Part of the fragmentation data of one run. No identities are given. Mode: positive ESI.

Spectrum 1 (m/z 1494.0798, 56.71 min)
Ion m/z & relative abundance \\
603.5717 & 0.608 \\
627.5818 & 0.257 \\
732.7746 & 0.428 \\
733.6625 & 0.419 \\
734.6498 & 0.698 \\
744.5901 & 0.363 \\
748.5739 & 0.260 \\
750.6940 & 0.489 \\
760.6356 & 1.000 \\
761.7731 & 0.427 \\
762.7543 & 0.229 \\
768.6588 & 0.304 \\
774.7565 & 0.226 \\
775.7620 & 0.223 \\

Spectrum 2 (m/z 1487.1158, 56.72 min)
Ion m/z & relative abundance \\
603.5824 & 1.000 \\
718.6755 & 0.177 \\
720.5979 & 0.020 \\
732.6378 & 0.047 \\
743.0177 & 0.050 \\
744.5330 & 0.780 \\
745.3358 & 0.023 \\
768.6713 & 0.035 \\
770.5314 & 0.325 \\
771.2119 & 0.017 \\
784.7917 & 0.030 \\
831.5732 & 0.019 \\
901.6536 & 0.057 \\
1429.0823 & 0.029 \\

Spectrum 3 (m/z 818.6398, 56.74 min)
Ion m/z & relative abundance \\
184.0309 & 0.227 \\
552.4575 & 0.020 \\
613.7972 & 0.012 \\
619.6972 & 0.040 \\
633.7009 & 0.063 \\
635.6381 & 0.036 \\
677.6832 & 0.216 \\
758.7461 & 0.055 \\
759.6564 & 1.000 \\
760.6431 & 0.044 \\
800.8657 & 0.011 \\

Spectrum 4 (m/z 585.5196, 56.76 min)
Ion m/z & relative abundance \\
135.0698 & 0.041 \\
261.2182 & 0.062 \\
269.1648 & 0.049 \\
277.2448 & 0.100 \\
279.2401 & 1.000 \\
287.2054 & 0.084 \\
296.3639 & 0.053 \\
305.2379 & 0.048 \\
497.6883 & 0.044 \\
511.6790 & 0.061 \\
529.4307 & 0.044 \\
549.5389 & 0.075 \\
566.7328 & 0.119 \\
567.6125 & 0.672 \\

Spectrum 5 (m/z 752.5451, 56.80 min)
Ion m/z & relative abundance \\
359.2524 & 0.158 \\
360.2881 & 0.233 \\
363.3331 & 0.268 \\
364.2802 & 0.432 \\
365.2783 & 0.536 \\
366.2712 & 0.260 \\
388.3226 & 0.253 \\
389.3286 & 0.171 \\
390.3106 & 1.000 \\
392.3175 & 0.673 \\
393.3005 & 0.974 \\
394.2899 & 0.532 \\
611.5883 & 0.381 \\
734.6141 & 0.559 \\

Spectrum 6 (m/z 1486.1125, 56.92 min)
Ion m/z & relative abundance \\
577.5386 & 0.039 \\
627.6836 & 0.055 \\
718.6066 & 0.807 \\
719.8351 & 0.024 \\
732.5903 & 0.082 \\
740.7458 & 0.017 \\
766.8136 & 0.020 \\
767.6943 & 0.061 \\
768.6256 & 1.000 \\
782.5890 & 0.167 \\
892.7527 & 0.019 \\
901.7500 & 0.052 \\
951.7130 & 0.060 \\
1427.1936 & 0.028 \\

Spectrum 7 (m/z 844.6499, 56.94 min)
Ion m/z & relative abundance \\
183.9833 & 0.189 \\
310.1587 & 0.085 \\
361.3022 & 0.116 \\
462.3597 & 0.261 \\
484.4674 & 0.151 \\
604.1833 & 0.061 \\
645.7151 & 0.063 \\
659.6713 & 0.478 \\
661.5748 & 0.071 \\
703.7110 & 0.180 \\
784.6884 & 0.199 \\
785.6539 & 1.000 \\
786.6890 & 0.819 \\
826.7493 & 0.217 \\

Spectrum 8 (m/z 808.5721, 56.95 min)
Ion m/z & relative abundance \\
124.9995 & 0.019 \\
146.9815 & 0.311 \\
184.0728 & 1.000 \\
185.0765 & 0.030 \\
465.2371 & 0.010 \\
467.2521 & 0.011 \\
603.5336 & 0.150 \\
604.5367 & 0.029 \\
625.5152 & 0.438 \\
626.5183 & 0.086 \\
749.5070 & 0.213 \\
750.5121 & 0.045 \\
808.5798 & 0.111 \\

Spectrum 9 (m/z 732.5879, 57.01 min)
Ion m/z & relative abundance \\
183.9940 & 1.000 \\
266.1983 & 0.017 \\
294.3315 & 0.027 \\
577.5356 & 0.198 \\
591.5486 & 0.262 \\
607.5635 & 0.014 \\
608.5514 & 0.011 \\
633.6269 & 0.013 \\
634.5393 & 0.013 \\

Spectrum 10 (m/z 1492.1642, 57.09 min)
Ion m/z & relative abundance \\
718.6671 & 0.910 \\
719.6342 & 0.808 \\
732.6564 & 0.135 \\
733.7305 & 0.111 \\
748.7211 & 0.042 \\
774.6803 & 1.000 \\
775.6711 & 0.984 \\
788.6768 & 0.138 \\
789.6774 & 0.165 \\
901.6740 & 0.051 \\
902.7209 & 0.044 \\
957.6858 & 0.080 \\
958.7133 & 0.092 \\
1434.1406 & 0.096 \\

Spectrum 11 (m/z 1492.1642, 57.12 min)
Ion m/z & relative abundance \\
718.6416 & 0.851 \\
719.2922 & 0.022 \\
732.6599 & 0.136 \\
744.6466 & 0.052 \\
745.6736 & 0.064 \\
746.6644 & 0.078 \\
747.6538 & 0.051 \\
748.6450 & 0.048 \\
774.6512 & 1.000 \\
775.2625 & 0.029 \\
788.6829 & 0.162 \\
901.6847 & 0.050 \\
957.6692 & 0.089 \\
1433.1326 & 0.065 \\

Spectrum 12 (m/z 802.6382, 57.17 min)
Ion m/z & relative abundance \\
184.0107 & 0.760 \\
185.0310 & 0.170 \\
387.3406 & 0.096 \\
390.2716 & 1.000 \\
390.9592 & 0.039 \\
413.3080 & 0.447 \\
416.3997 & 0.326 \\
442.3878 & 0.111 \\
603.5930 & 0.539 \\
617.6390 & 0.139 \\
661.6549 & 0.094 \\
743.5790 & 0.099 \\
744.6771 & 0.781 \\
784.6286 & 0.177 \\

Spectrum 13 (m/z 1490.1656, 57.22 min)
Ion m/z & relative abundance \\
504.3425 & 0.011 \\
744.6609 & 0.631 \\
745.6444 & 1.000 \\
746.6095 & 0.563 \\
758.6044 & 0.085 \\
759.6464 & 0.154 \\
760.6521 & 0.075 \\
770.6632 & 0.012 \\
927.6467 & 0.041 \\
928.6958 & 0.079 \\
929.6816 & 0.051 \\
1431.1128 & 0.054 \\

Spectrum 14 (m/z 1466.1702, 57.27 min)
Ion m/z & relative abundance \\
719.9323 & 0.073 \\
720.6848 & 0.657 \\
721.6613 & 1.000 \\
722.6383 & 0.535 \\
734.6843 & 0.090 \\
735.6617 & 0.117 \\
744.6520 & 0.386 \\
745.6583 & 0.629 \\
746.6362 & 0.479 \\
758.6422 & 0.069 \\
759.6613 & 0.140 \\
760.6616 & 0.091 \\
928.6749 & 0.095 \\
1407.0946 & 0.097 \\

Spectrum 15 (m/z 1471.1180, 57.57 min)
Ion m/z & relative abundance \\
604.7734 & 0.331 \\
710.8468 & 0.322 \\
722.7103 & 0.307 \\
723.8002 & 0.655 \\
724.7145 & 0.278 \\
726.6891 & 0.314 \\
739.6017 & 0.416 \\
740.6322 & 0.300 \\
746.7620 & 0.270 \\
748.6730 & 1.000 \\
767.8406 & 0.420 \\
770.7814 & 0.264 \\
796.7812 & 0.672 \\
1455.1449 & 0.367 \\

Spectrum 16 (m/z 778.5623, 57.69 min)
Ion m/z & relative abundance \\
184.0183 & 0.032 \\
295.3438 & 0.029 \\
385.3225 & 0.209 \\
386.3463 & 0.357 \\
387.3384 & 0.215 \\
389.3671 & 0.336 \\
390.3183 & 0.820 \\
392.3674 & 0.709 \\
393.3563 & 1.000 \\
394.3418 & 0.486 \\
464.4388 & 0.086 \\
734.7236 & 0.027 \\
759.6996 & 0.105 \\
760.6703 & 0.431 \\

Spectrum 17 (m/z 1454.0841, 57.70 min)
Ion m/z & relative abundance \\
364.2868 & 0.378 \\
365.3015 & 0.130 \\
389.3571 & 0.210 \\
390.3417 & 0.132 \\
611.6631 & 0.094 \\
612.6431 & 0.076 \\
702.6447 & 0.299 \\
703.6630 & 0.247 \\
752.6449 & 1.000 \\
753.6390 & 0.844 \\
924.8481 & 0.107 \\
925.8903 & 0.161 \\
974.8334 & 0.094 \\
975.9873 & 0.168 \\

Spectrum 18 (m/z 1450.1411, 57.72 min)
Ion m/z & relative abundance \\
703.7877 & 0.026 \\
704.7532 & 0.032 \\
705.6670 & 0.019 \\
706.6591 & 0.022 \\
718.7631 & 0.041 \\
724.6417 & 0.045 \\
732.6608 & 0.030 \\
744.7411 & 0.021 \\
745.7598 & 0.021 \\
746.7274 & 0.689 \\
747.7165 & 1.000 \\
748.6924 & 0.707 \\
774.6906 & 0.036 \\
929.9387 & 0.051 \\

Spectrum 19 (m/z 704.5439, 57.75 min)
Ion m/z & relative abundance \\
266.2596 & 0.018 \\
267.2527 & 0.022 \\
339.3185 & 0.189 \\
340.3115 & 0.289 \\
341.3089 & 0.177 \\
364.2847 & 0.699 \\
365.2733 & 1.000 \\
366.2667 & 0.563 \\
390.2820 & 0.043 \\
391.3718 & 0.070 \\
392.3969 & 0.036 \\
563.5991 & 0.025 \\
685.6281 & 0.088 \\
686.6045 & 0.294 \\

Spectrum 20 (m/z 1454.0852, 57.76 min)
Ion m/z & relative abundance \\
339.3011 & 0.040 \\
364.2800 & 0.272 \\
389.3300 & 0.156 \\
390.3585 & 0.032 \\
512.3399 & 0.022 \\
561.6134 & 0.055 \\
611.6810 & 0.085 \\
684.6168 & 0.015 \\
702.6025 & 0.292 \\
734.7311 & 0.036 \\
752.5985 & 1.000 \\
776.6838 & 0.019 \\
924.8015 & 0.115 \\
974.8512 & 0.125 \\

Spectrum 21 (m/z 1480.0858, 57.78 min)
Ion m/z & relative abundance \\
720.6252 & 0.365 \\
732.6494 & 0.240 \\
733.6404 & 0.494 \\
734.6434 & 0.652 \\
746.5894 & 1.000 \\
747.6584 & 0.752 \\
748.6420 & 0.566 \\
760.6259 & 0.431 \\
761.6873 & 0.156 \\
776.5692 & 0.113 \\
777.7137 & 0.139 \\
778.6647 & 0.193 \\
917.7714 & 0.093 \\
1421.0116 & 0.167 \\

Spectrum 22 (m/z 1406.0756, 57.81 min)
Ion m/z & relative abundance \\
339.2983 & 0.151 \\
340.2851 & 0.098 \\
364.2862 & 0.429 \\
365.2850 & 0.235 \\
561.5758 & 0.090 \\
562.6100 & 0.138 \\
563.5821 & 0.078 \\
685.5925 & 0.052 \\
702.6512 & 0.672 \\
703.6326 & 1.000 \\
704.6150 & 0.583 \\
924.9946 & 0.103 \\
925.9083 & 0.248 \\
926.8708 & 0.273 \\

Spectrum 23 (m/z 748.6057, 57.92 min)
Ion m/z & relative abundance \\
184.0556 & 1.000 \\
185.0240 & 0.286 \\
186.0703 & 0.103 \\

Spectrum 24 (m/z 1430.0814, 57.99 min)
Ion m/z & relative abundance \\
339.2626 & 0.172 \\
364.2484 & 0.169 \\
390.2764 & 0.324 \\
462.3083 & 0.025 \\
561.5836 & 0.075 \\
587.5837 & 0.141 \\
684.6125 & 0.028 \\
702.5558 & 0.571 \\
710.6858 & 0.041 \\
726.6967 & 0.020 \\
728.5432 & 1.000 \\
729.3683 & 0.011 \\
950.7544 & 0.406 \\
1289.0134 & 0.015 \\

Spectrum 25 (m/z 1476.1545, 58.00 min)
Ion m/z & relative abundance \\
718.6648 & 0.074 \\
730.6727 & 0.132 \\
732.7018 & 0.662 \\
744.6646 & 1.000 \\
745.3065 & 0.078 \\
746.7317 & 0.184 \\
748.6864 & 0.096 \\
758.7471 & 0.189 \\
772.7520 & 0.302 \\
773.7537 & 0.229 \\
774.8104 & 0.104 \\
956.0544 & 0.135 \\
994.8729 & 0.061 \\
1417.1174 & 0.081 \\

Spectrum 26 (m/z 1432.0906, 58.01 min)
Ion m/z & relative abundance \\
339.3072 & 0.207 \\
340.2944 & 0.154 \\
364.2659 & 0.231 \\
390.3017 & 0.496 \\
391.3123 & 0.276 \\
702.5820 & 0.421 \\
703.6606 & 0.619 \\
704.6495 & 0.335 \\
728.6440 & 0.715 \\
729.6389 & 1.000 \\
730.6187 & 0.622 \\
950.9624 & 0.133 \\
951.9177 & 0.338 \\
952.8472 & 0.435 \\

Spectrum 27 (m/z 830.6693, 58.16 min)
Ion m/z & relative abundance \\
184.0832 & 0.189 \\
382.3118 & 0.037 \\
629.7562 & 0.041 \\
631.6890 & 0.587 \\
645.7290 & 0.339 \\
647.7467 & 0.093 \\
661.5551 & 0.035 \\
689.7296 & 0.203 \\
748.7305 & 0.054 \\
768.9080 & 0.040 \\
771.6166 & 1.000 \\
772.6828 & 0.133 \\
812.8143 & 0.173 \\
813.7759 & 0.053 \\

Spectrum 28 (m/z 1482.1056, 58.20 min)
Ion m/z & relative abundance \\
392.3232 & 0.417 \\
719.9783 & 0.271 \\
720.6458 & 0.670 \\
729.5299 & 0.253 \\
734.7125 & 0.766 \\
735.6417 & 0.880 \\
736.6847 & 0.618 \\
746.7250 & 0.466 \\
747.6641 & 1.000 \\
748.7220 & 0.568 \\
761.7281 & 0.250 \\
762.6479 & 0.881 \\
776.7411 & 0.294 \\
1336.0629 & 0.280 \\

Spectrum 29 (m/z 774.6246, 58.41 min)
Ion m/z & relative abundance \\
120.9657 & 0.034 \\
124.9995 & 0.017 \\
145.9974 & 0.016 \\
164.0079 & 0.103 \\
184.0728 & 1.000 \\
185.0764 & 0.190 \\
186.0771 & 0.070 \\
307.2987 & 0.022 \\
414.2733 & 0.013 \\
463.2212 & 0.041 \\
611.5387 & 0.023 \\
633.5197 & 0.117 \\
651.5308 & 0.012 \\
731.4970 & 0.279 \\

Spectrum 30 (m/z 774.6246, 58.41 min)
Ion m/z & relative abundance \\
184.0727 & 0.454 \\
185.0334 & 0.093 \\
186.0371 & 0.021 \\
414.3381 & 0.083 \\
463.2637 & 0.020 \\
481.3196 & 0.038 \\
633.6275 & 0.176 \\
651.6286 & 0.074 \\
731.5710 & 1.000 \\

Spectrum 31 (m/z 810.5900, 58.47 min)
Ion m/z & relative abundance \\
95.0850 & 0.018 \\
124.9995 & 0.022 \\
146.9814 & 1.000 \\
184.0728 & 0.686 \\
265.2519 & 0.026 \\
467.2521 & 0.055 \\
469.2673 & 0.017 \\
605.5492 & 0.445 \\
606.5519 & 0.123 \\
627.5306 & 0.635 \\
628.5339 & 0.176 \\
751.5228 & 0.160 \\
752.5267 & 0.050 \\
810.5961 & 0.056 \\

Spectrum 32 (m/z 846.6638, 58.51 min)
Ion m/z & relative abundance \\
124.9993 & 0.024 \\
146.9815 & 0.031 \\
184.0727 & 1.000 \\
641.5790 & 0.016 \\
663.5637 & 0.032 \\
787.5498 & 0.033 \\

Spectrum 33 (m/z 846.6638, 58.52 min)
Ion m/z & relative abundance \\
183.9998 & 0.195 \\
552.4630 & 0.032 \\
660.7318 & 0.021 \\
661.6697 & 0.115 \\
663.6294 & 0.016 \\
705.7360 & 0.020 \\
723.5120 & 0.011 \\
786.5671 & 0.080 \\
787.6446 & 0.520 \\
788.6998 & 1.000 \\
789.7155 & 0.011 \\
828.7612 & 0.013 \\

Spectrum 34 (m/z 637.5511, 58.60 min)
Ion m/z & relative abundance \\
199.1698 & 0.026 \\
213.1296 & 0.031 \\
227.1337 & 0.024 \\
289.2631 & 0.041 \\
293.1460 & 0.026 \\
305.2502 & 0.061 \\
307.2721 & 1.000 \\
311.1716 & 0.061 \\
313.2942 & 0.027 \\
333.2829 & 0.035 \\
563.6638 & 0.029 \\
581.2697 & 0.152 \\
601.6666 & 0.025 \\
619.5861 & 0.269 \\

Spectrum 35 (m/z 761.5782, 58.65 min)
Ion m/z & relative abundance \\
124.9995 & 0.027 \\
184.0727 & 1.000 \\
185.0764 & 0.119 \\
294.3148 & 0.124 \\
295.3181 & 0.041 \\

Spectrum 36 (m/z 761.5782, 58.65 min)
Ion m/z & relative abundance \\
183.9991 & 1.000 \\
184.9930 & 0.099 \\
294.2989 & 0.240 \\
295.2773 & 0.077 \\
296.3013 & 0.028 \\
320.3847 & 0.012 \\
496.3942 & 0.011 \\
636.7178 & 0.016 \\
637.6627 & 0.011 \\

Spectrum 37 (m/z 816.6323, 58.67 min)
Ion m/z & relative abundance \\
183.9866 & 1.000 \\
184.9834 & 0.274 \\
186.0022 & 0.105 \\
369.1992 & 0.042 \\
505.4382 & 0.025 \\
551.4736 & 0.015 \\
552.5075 & 0.014 \\
633.7148 & 0.011 \\
675.6328 & 0.019 \\
693.6540 & 0.047 \\
757.6399 & 0.339 \\
773.5880 & 0.120 \\

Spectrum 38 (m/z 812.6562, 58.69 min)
Ion m/z & relative abundance \\
184.0870 & 0.058 \\
627.8156 & 0.033 \\
628.7283 & 0.154 \\
629.6844 & 0.046 \\
752.5820 & 1.000 \\
753.4435 & 0.297 \\

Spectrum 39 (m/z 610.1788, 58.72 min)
Ion m/z & relative abundance \\
147.0653 & 0.070 \\
149.0445 & 0.124 \\
221.0838 & 0.344 \\
239.0943 & 0.065 \\
266.9983 & 0.151 \\
281.0504 & 0.226 \\
285.0089 & 0.164 \\
299.0607 & 0.105 \\
326.9648 & 0.033 \\
344.9756 & 0.028 \\
355.0687 & 1.000 \\
400.9833 & 0.161 \\
415.0356 & 0.101 \\
418.9937 & 0.031 \\

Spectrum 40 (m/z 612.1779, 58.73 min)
Ion m/z & relative abundance \\
147.0651 & 0.138 \\
149.0443 & 0.232 \\
221.0836 & 0.466 \\
223.0802 & 0.179 \\
266.9980 & 0.176 \\
268.9950 & 0.140 \\
281.0499 & 0.235 \\
283.0471 & 0.179 \\
285.0086 & 0.213 \\
287.0057 & 0.141 \\
355.0686 & 0.647 \\
356.0694 & 0.460 \\
357.0665 & 1.000 \\
402.9810 & 0.235 \\

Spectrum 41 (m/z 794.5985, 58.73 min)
Ion m/z & relative abundance \\
97.1006 & 0.015 \\
124.9995 & 0.039 \\
146.9815 & 0.140 \\
184.0727 & 1.000 \\
185.0764 & 0.011 \\
589.5537 & 0.070 \\
611.5359 & 0.053 \\
735.5278 & 0.103 \\

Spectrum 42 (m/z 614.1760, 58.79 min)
Ion m/z & relative abundance \\
149.0444 & 0.132 \\
221.0839 & 0.250 \\
222.0841 & 0.149 \\
223.0804 & 0.256 \\
268.9953 & 0.150 \\
283.0472 & 0.216 \\
287.0060 & 0.182 \\
355.0688 & 0.225 \\
356.0699 & 0.272 \\
357.0669 & 1.000 \\
358.0673 & 0.491 \\
359.0644 & 0.634 \\
402.9807 & 0.127 \\
404.9796 & 0.150 \\

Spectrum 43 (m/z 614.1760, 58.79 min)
Ion m/z & relative abundance \\
221.0336 & 0.032 \\
223.0602 & 0.048 \\
269.0559 & 0.044 \\
283.0387 & 0.050 \\
355.0703 & 0.213 \\
356.0757 & 0.267 \\
357.0684 & 1.000 \\
358.0644 & 0.464 \\
359.0425 & 0.662 \\
373.0959 & 0.053 \\
374.0767 & 0.035 \\
375.0880 & 0.031 \\
581.1569 & 0.092 \\
597.0835 & 0.051 \\

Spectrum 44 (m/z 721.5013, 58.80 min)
Ion m/z & relative abundance \\
183.9924 & 1.000 \\
184.9914 & 0.199 \\
186.0115 & 0.049 \\
294.2987 & 0.031 \\
364.4181 & 0.020 \\
575.6577 & 0.074 \\
576.7224 & 0.030 \\
580.6102 & 0.061 \\
581.6551 & 0.026 \\
597.6433 & 0.122 \\
598.5952 & 0.105 \\
663.4814 & 0.063 \\
704.6082 & 0.021 \\
705.6063 & 0.025 \\

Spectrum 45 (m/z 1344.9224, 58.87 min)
Ion m/z & relative abundance \\
664.8253 & 1.000 \\
714.4291 & 0.385 \\
738.2655 & 0.290 \\
747.5270 & 0.194 \\
752.1587 & 0.731 \\
789.6131 & 0.678 \\
846.9410 & 0.080 \\
884.9531 & 0.216 \\
1049.1310 & 0.258 \\
1127.3971 & 0.099 \\
1158.9346 & 0.217 \\
1285.3590 & 0.226 \\
1327.7195 & 0.420 \\

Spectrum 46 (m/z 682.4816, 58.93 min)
Ion m/z & relative abundance \\
311.3216 & 0.187 \\
454.5342 & 0.039 \\
502.7588 & 0.049 \\
536.6356 & 0.096 \\
544.5315 & 0.059 \\
547.4671 & 0.043 \\
558.4808 & 0.038 \\
562.1163 & 0.042 \\
584.7121 & 0.081 \\
621.6801 & 0.066 \\
645.5209 & 0.048 \\
646.6871 & 0.045 \\
664.7559 & 0.231 \\
665.4969 & 1.000 \\

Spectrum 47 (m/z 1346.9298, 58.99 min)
Ion m/z & relative abundance \\
309.2858 & 0.358 \\
392.3296 & 0.501 \\
751.4595 & 0.564 \\
775.5793 & 0.669 \\
784.5966 & 0.712 \\
794.7255 & 0.179 \\
817.9197 & 0.533 \\
981.9197 & 0.350 \\
1043.5884 & 0.991 \\
1244.8044 & 0.980 \\
1293.0536 & 0.687 \\
1311.0945 & 0.186 \\
1328.8107 & 1.000 \\
1329.7715 & 0.275 \\

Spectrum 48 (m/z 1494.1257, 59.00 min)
Ion m/z & relative abundance \\
605.6357 & 0.843 \\
606.6105 & 1.000 \\
607.6805 & 0.501 \\
706.7010 & 0.014 \\
735.7125 & 0.023 \\
746.6843 & 0.501 \\
747.6458 & 0.637 \\
748.7048 & 0.347 \\
749.6245 & 0.033 \\
791.7352 & 0.025 \\
810.9913 & 0.017 \\
931.0491 & 0.014 \\
1013.8125 & 0.019 \\
1349.0355 & 0.031 \\

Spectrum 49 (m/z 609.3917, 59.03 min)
Ion m/z & relative abundance \\
221.1053 & 0.019 \\
267.0295 & 0.016 \\
281.1284 & 0.033 \\
355.1284 & 0.575 \\
371.1368 & 0.032 \\
496.3643 & 0.053 \\
497.3762 & 0.091 \\
551.4968 & 0.022 \\
552.4824 & 0.279 \\
553.4409 & 1.000 \\
554.3289 & 0.016 \\
577.2399 & 0.022 \\
593.1888 & 0.011 \\

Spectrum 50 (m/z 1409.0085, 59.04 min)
Ion m/z & relative abundance \\
376.3832 & 0.346 \\
559.7615 & 0.365 \\
746.6393 & 1.000 \\
794.5181 & 0.200 \\
811.9188 & 0.220 \\
860.5615 & 0.178 \\
982.1896 & 0.176 \\
1041.7408 & 0.172 \\
1072.0149 & 0.244 \\
1123.6479 & 0.199 \\
1248.0059 & 0.341 \\
1252.0389 & 0.203 \\
1349.6973 & 0.216 \\
1391.4240 & 0.636 \\

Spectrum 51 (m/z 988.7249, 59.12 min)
Ion m/z & relative abundance \\
352.2459 & 0.110 \\
380.2388 & 0.131 \\
567.6984 & 0.231 \\
646.7614 & 0.409 \\
808.8407 & 0.095 \\
826.8053 & 0.212 \\
827.9561 & 0.101 \\
928.7426 & 0.139 \\
953.0464 & 0.158 \\
954.1630 & 0.094 \\
960.7047 & 0.089 \\
970.8445 & 1.000 \\
971.7668 & 0.217 \\
980.0139 & 0.099 \\

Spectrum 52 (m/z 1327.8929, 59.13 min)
Ion m/z & relative abundance \\
439.1644 & 0.069 \\
440.2062 & 0.055 \\
495.3212 & 0.239 \\
496.3276 & 0.279 \\
497.3429 & 0.047 \\
551.3478 & 0.179 \\
552.3484 & 0.226 \\
553.4236 & 0.072 \\
607.4261 & 0.235 \\
608.4706 & 0.297 \\
609.4601 & 0.134 \\
663.5244 & 0.635 \\
664.5214 & 1.000 \\
665.5263 & 0.588 \\

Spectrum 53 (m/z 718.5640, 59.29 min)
Ion m/z & relative abundance \\
184.0727 & 1.000 \\
325.2724 & 0.026 \\
326.2760 & 0.039 \\
327.2787 & 0.019 \\
339.2884 & 0.100 \\
340.2918 & 0.154 \\
341.2943 & 0.097 \\
354.3074 & 0.019 \\
378.2755 & 0.017 \\
379.2791 & 0.026 \\
380.2816 & 0.014 \\
478.3262 & 0.011 \\
718.5707 & 0.047 \\

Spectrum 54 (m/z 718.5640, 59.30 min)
Ion m/z & relative abundance \\
184.0466 & 0.586 \\
339.3326 & 0.183 \\
340.3450 & 0.276 \\
341.3255 & 0.119 \\
365.3359 & 0.113 \\
378.3641 & 0.791 \\
379.3475 & 1.000 \\
380.3297 & 0.436 \\
392.3386 & 0.199 \\
393.3551 & 0.275 \\
394.3527 & 0.129 \\
577.6509 & 0.192 \\
699.6627 & 0.181 \\
700.6794 & 0.282 \\

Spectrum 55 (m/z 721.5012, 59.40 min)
Ion m/z & relative abundance \\
184.0083 & 1.000 \\
184.9956 & 0.117 \\
185.9513 & 0.018 \\
455.3099 & 0.016 \\
575.7328 & 0.039 \\
579.7669 & 0.023 \\
580.6716 & 0.146 \\
597.7273 & 0.062 \\
601.8039 & 0.012 \\
606.7927 & 0.013 \\
623.7241 & 0.039 \\
702.7654 & 0.013 \\
703.7135 & 0.039 \\
704.7831 & 0.012 \\

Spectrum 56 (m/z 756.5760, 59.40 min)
Ion m/z & relative abundance \\
95.0850 & 0.046 \\
109.1007 & 0.031 \\
184.0727 & 0.060 \\
294.3148 & 0.037 \\
295.3180 & 0.047 \\
363.2884 & 0.550 \\
364.2917 & 1.000 \\
365.2943 & 0.629 \\
391.3190 & 0.029 \\
392.2925 & 0.117 \\
393.2943 & 0.176 \\
394.2970 & 0.099 \\
615.5688 & 0.027 \\
697.5135 & 0.056 \\

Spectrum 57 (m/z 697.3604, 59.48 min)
Ion m/z & relative abundance \\
209.1924 & 0.018 \\
305.2929 & 0.203 \\
323.2920 & 1.000 \\
340.0185 & 0.299 \\
677.4629 & 0.015 \\
678.6282 & 0.029 \\
680.2155 & 0.636 \\

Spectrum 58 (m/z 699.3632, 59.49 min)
Ion m/z & relative abundance \\
179.1175 & 0.012 \\
207.1777 & 0.020 \\
280.3226 & 0.131 \\
281.3007 & 0.031 \\
294.3440 & 0.064 \\
323.3691 & 0.696 \\
324.3425 & 0.275 \\
325.3573 & 0.450 \\
340.0219 & 0.140 \\
341.0543 & 0.077 \\
342.0247 & 0.194 \\
662.7820 & 0.020 \\
680.3077 & 0.068 \\
682.2635 & 1.000 \\

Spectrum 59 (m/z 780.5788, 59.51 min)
Ion m/z & relative abundance \\
387.3262 & 0.209 \\
388.3495 & 0.364 \\
389.3382 & 0.194 \\
390.3254 & 0.232 \\
392.3557 & 0.807 \\
393.3355 & 1.000 \\
394.3408 & 0.404 \\
418.3429 & 0.421 \\
420.3868 & 0.129 \\
421.3741 & 0.185 \\
639.6779 & 0.774 \\
721.5630 & 0.466 \\
761.6658 & 0.159 \\
762.6615 & 0.350 \\

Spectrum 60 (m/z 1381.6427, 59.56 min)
Ion m/z & relative abundance \\
675.6376 & 0.136 \\
771.5686 & 0.153 \\
782.6516 & 0.136 \\
788.8344 & 0.165 \\
810.7878 & 0.186 \\
814.7748 & 1.000 \\
815.7612 & 0.485 \\
851.6632 & 0.219 \\
995.2184 & 0.149 \\
1227.6300 & 0.299 \\
1248.9039 & 0.124 \\
1292.9698 & 0.222 \\
1319.1760 & 0.211 \\
1364.1334 & 0.204 \\

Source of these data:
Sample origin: Homo sapiens
Instrument: LTQ Orbitrap Velos
Method: lipidomics, positive mode
Treatment: icMERS-CoV infection
Time: 24 hours
Material: Calu-3 2B4 cells
Dataset: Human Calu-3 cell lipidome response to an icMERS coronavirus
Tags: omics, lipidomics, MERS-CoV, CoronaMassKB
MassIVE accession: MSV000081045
